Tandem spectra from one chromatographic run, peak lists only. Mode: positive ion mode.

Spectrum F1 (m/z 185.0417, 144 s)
m/z  intensity
47.959  5
56.026  25
56.053  2
84.958  16
99.967  8
102.932  12
133.878  2
139.985  12
140.144  16
149.983  16
185.041  100

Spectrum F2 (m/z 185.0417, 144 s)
m/z  intensity
57.934  50
72.936  77
81.993  29
96.959  32
96.970  5
102.893  100
102.932  8
125.019  19
157.007  31
180.981  27

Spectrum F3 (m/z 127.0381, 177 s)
m/z  intensity
40.970  20
51.021  6
55.934  77
57.934  100

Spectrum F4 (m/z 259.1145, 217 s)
m/z  intensity
44.049  99
83.048  77
85.063  42
90.949  29
95.059  100
95.111  5
96.962  32
111.997  65
112.921  5
132.119  15
145.005  53
161.108  79
167.045  19
167.120  10
169.096  19
172.007  7
182.154  52
199.927  45
213.059  31
259.116  31

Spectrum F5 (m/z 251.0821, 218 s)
m/z  intensity
82.998  11
102.997  4
124.024  41
127.948  27
146.905  14
169.024  9
174.075  5
187.085  100
251.081  8

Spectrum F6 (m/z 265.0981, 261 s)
m/z  intensity
55.935  17
72.080  7
111.042  9
115.957  7
173.066  6
175.038  8
188.091  9
201.099  100
207.149  16
247.024  5
250.074  25
265.097  5

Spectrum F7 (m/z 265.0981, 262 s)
m/z  intensity
43.017  11
152.922  6
162.992  17
176.002  15
180.981  7
201.100  100
206.981  13
207.892  15
209.163  11
212.088  5
247.080  5
249.088  12
265.098  21

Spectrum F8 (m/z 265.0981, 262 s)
m/z  intensity
97.967  21
117.057  29
120.041  100
136.921  7
137.027  61

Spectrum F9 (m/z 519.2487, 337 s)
m/z  intensity
67.981  22
109.038  9
111.013  12
123.089  10
135.013  7
136.042  45
147.022  16
152.038  8
153.064  10
172.058  10
180.033  86
207.044  94
209.060  8
218.036  7
219.080  9
225.055  10
231.078  12
243.080  7
245.096  19
252.089  12
259.075  10
261.091  100

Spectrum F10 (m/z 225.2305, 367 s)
m/z  intensity
96.080  4
123.092  18
151.086  5
163.087  11
167.081  5
177.102  9
178.110  89
192.126  9
207.150  100

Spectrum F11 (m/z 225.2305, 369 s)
m/z  intensity
96.080  4
123.092  17
151.086  5
163.086  13
167.081  5
177.103  9
178.110  93
179.154  4
192.126  10
207.150  100

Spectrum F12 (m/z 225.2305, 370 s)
m/z  intensity
96.081  5
123.092  21
151.087  5
163.086  10
167.081  5
177.102  8
178.110  91
192.125  11
207.149  100

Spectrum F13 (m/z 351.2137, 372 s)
m/z  intensity
54.041  46
71.073  33
81.070  37
81.959  65
95.033  33
98.059  74
109.977  25
122.105  90
129.067  30
131.072  39
135.039  100
164.096  18
171.066  82
180.940  57
207.153  29
221.185  28
227.077  46
229.094  28
241.108  40
243.123  37
246.097  41
297.169  26

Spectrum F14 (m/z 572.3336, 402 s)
m/z  intensity
184.074  13
536.314  33
554.325  90
572.335  100

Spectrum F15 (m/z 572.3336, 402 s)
m/z  intensity
86.096  21
125.000  17
184.074  100

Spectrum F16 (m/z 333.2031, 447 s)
m/z  intensity
67.055  11
75.024  55
75.069  20
91.054  4
123.093  100
123.122  9
157.168  8
170.104  31
177.226  4
230.043  63

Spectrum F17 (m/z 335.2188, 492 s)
m/z  intensity
109.099  46
121.064  8
151.087  13
155.033  16
192.037  20
192.066  5
277.213  10
299.147  18
304.204  11
317.210  89
335.221  100

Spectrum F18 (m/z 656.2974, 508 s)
m/z  intensity
130.065  8
242.091  8
284.140  100
371.150  52
373.166  13
656.296  8

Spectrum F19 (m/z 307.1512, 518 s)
m/z  intensity
55.017  82
84.959  63
84.986  4
99.985  22
113.985  27
139.036  14
176.142  48
194.906  40
206.075  32
207.153  17
221.118  14
261.092  61
262.144  100
266.076  7
307.154  79

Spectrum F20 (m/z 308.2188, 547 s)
m/z  intensity
58.960  34
59.048  48
69.070  100
95.083  45
147.975  88
210.258  9
235.040  74
235.062  8

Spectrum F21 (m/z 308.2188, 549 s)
m/z  intensity
57.070  20
82.997  7
114.091  17
121.084  25
122.095  25
124.057  11
153.970  6
180.981  16
192.060  14
244.085  8
248.199  100
262.092  6

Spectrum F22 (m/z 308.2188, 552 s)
m/z  intensity
67.042  100
67.070  5
67.082  7
67.091  8
72.080  51
92.059  42
109.102  33
120.996  73

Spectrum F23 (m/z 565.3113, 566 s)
m/z  intensity
85.063  14
129.103  16
133.103  25
149.132  18
169.097  100
169.119  13
219.138  9
235.169  100
245.150  29
263.163  86
265.119  23
271.109  21
281.150  9
281.174  38
289.115  10
301.152  11
317.156  15
431.254  31
449.262  41
471.142  21
537.321  22
565.310  26

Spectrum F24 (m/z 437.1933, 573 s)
m/z  intensity
57.033  10
86.098  14
137.020  12
168.100  11
190.167  7
199.111  6
211.146  16
229.085  21
247.099  87
297.898  11
299.876  13
301.081  40
303.905  7
341.902  29
341.941  4
435.022  8
437.194  100

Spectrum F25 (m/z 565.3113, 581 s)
m/z  intensity
136.076  1
169.098  19
181.083  2
186.107  5
235.141  3
235.168  4
263.164  3
281.175  11
379.211  23
409.203  2
431.254  17
431.877  1
449.264  10
449.653  2
488.218  1
519.243  3
524.201  5
547.304  15
548.475  2
548.568  2
562.053  1
565.312  100

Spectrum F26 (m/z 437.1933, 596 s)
m/z  intensity
95.084  58
110.974  93
167.119  18
169.046  13
169.208  29
181.101  4
183.079  51
189.093  15
197.050  36
209.123  12
210.083  46
212.177  38
240.904  20
249.158  10
303.116  13
304.125  30
312.162  6
437.188  100

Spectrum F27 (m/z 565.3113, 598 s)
m/z  intensity
131.083  6
137.061  6
187.109  4
235.171  4
257.027  6
379.208  10
404.243  25
421.269  9
422.253  36
425.048  4
449.264  25
467.274  7
519.308  8
520.290  100
521.294  4
565.312  53

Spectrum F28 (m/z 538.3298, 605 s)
m/z  intensity
86.096  3
104.107  11
124.087  6
184.073  73
538.330  100

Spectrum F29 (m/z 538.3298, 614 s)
m/z  intensity
86.096  4
104.107  11
184.073  84
538.331  100

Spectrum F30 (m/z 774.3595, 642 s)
m/z  intensity
119.084  9
233.000  11
249.032  14
274.041  12
275.048  31
277.064  17
415.103  11
427.108  15
444.144  20
446.127  12
451.142  10
455.138  11
456.178  10
462.157  12
465.158  10
469.153  10
470.159  9
498.193  100
499.192  12
506.182  17
516.206  29
534.212  22

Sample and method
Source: Aspergillus section Flavi
Acquired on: Agilent Quadrupole Time-of-Flight LC/MS
Preparation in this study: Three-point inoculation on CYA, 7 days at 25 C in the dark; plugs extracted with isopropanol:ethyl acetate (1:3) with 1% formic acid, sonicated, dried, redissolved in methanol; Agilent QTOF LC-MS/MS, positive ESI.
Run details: extract: isopropanol:ethyl acetate (1:3) with 1% formic acid; medium: Czapek yeast agar (CYA); material: agar culture plugs; time: 7 days
Dataset: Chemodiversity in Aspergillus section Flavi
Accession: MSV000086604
